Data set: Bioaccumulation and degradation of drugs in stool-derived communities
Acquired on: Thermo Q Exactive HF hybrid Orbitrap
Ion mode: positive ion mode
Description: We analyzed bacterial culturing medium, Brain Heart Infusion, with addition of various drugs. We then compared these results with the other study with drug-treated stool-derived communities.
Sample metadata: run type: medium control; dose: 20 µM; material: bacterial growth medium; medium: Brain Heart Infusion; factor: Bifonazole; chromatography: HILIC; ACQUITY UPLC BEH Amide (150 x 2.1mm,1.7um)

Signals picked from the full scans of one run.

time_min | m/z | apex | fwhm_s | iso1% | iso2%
3.05 | 623.2157 | 5.4e5 | 3 | - | -
3.05 | 309.6946 | 4.2e5 | 2 | - | -
3.05 | 351.7170 | 3.3e5 | 2 | - | -
3.05 | 531.3254 | 3.3e5 | 2 | - | -
3.05 | 146.1653 | 1.9e6 | 3 | - | -
3.05 | 266.1661 | 1.4e6 | 3 | 33 | -
3.05 | 380.2030 | 9.9e5 | 4 | - | -
3.05 | 237.1636 | 8.3e5 | 5 | 21 | -
3.05 | 252.1693 | 5.6e5 | 3 | - | -
3.05 | 265.6744 | 5.2e5 | 3 | - | -
3.05 | 551.1951 | 5.2e5 | 2 | - | -
3.05 | 410.2138 | 5.1e5 | 3 | - | -
3.05 | 419.2132 | 3.8e5 | 3 | - | -
3.06 | 349.1722 | 2.4e6 | 2 | 13 | -
3.06 | 390.1984 | 1.5e6 | 2 | - | -
3.06 | 173.1342 | 1.1e6 | 2 | 13 | -
3.06 | 238.1657 | 8.4e5 | 3 | - | -
3.06 | 391.1819 | 6.8e5 | 3 | - | -
3.06 | 377.1668 | 6.5e5 | 2 | - | -
3.06 | 518.2468 | 5.5e5 | 2 | - | -
3.06 | 388.7129 | 4.7e5 | 3 | - | -
3.06 | 401.2634 | 4.6e5 | 2 | 34 | -
3.06 | 308.1587 | 4.2e5 | 3 | - | -
3.06 | 515.2632 | 3.9e5 | 3 | - | -
3.06 | 476.7112 | 3.8e5 | 2 | - | -
3.06 | 250.1589 | 3.6e5 | 3 | - | -
3.07 | 491.7884 | 1.9e6 | 2 | 42 | -
3.07 | 259.6274 | 1.4e6 | 3 | 27 | -
3.07 | 401.8955 | 7.0e5 | 2 | 55 | -
3.07 | 300.1977 | 6.7e5 | 3 | 30 | -
3.07 | 328.1945 | 6.7e5 | 3 | 56 | -
3.07 | 200.6371 | 5.7e5 | 3 | - | -
3.07 | 420.7144 | 6.3e5 | 3 | 53 | -
3.07 | 156.5927 | 5.2e5 | 3 | - | -
3.07 | 587.3105 | 4.8e5 | 2 | 80 | -
3.07 | 373.1777 | 3.8e5 | 3 | - | -
3.07 | 475.7388 | 3.5e5 | 5 | 40 | -
3.08 | 484.7805 | 3.6e5 | 3 | 40 | -
3.09 | 151.0354 | 1.0e6 | 3 | 10 | 16
3.09 | 187.6293 | 7.8e5 | 3 | - | -
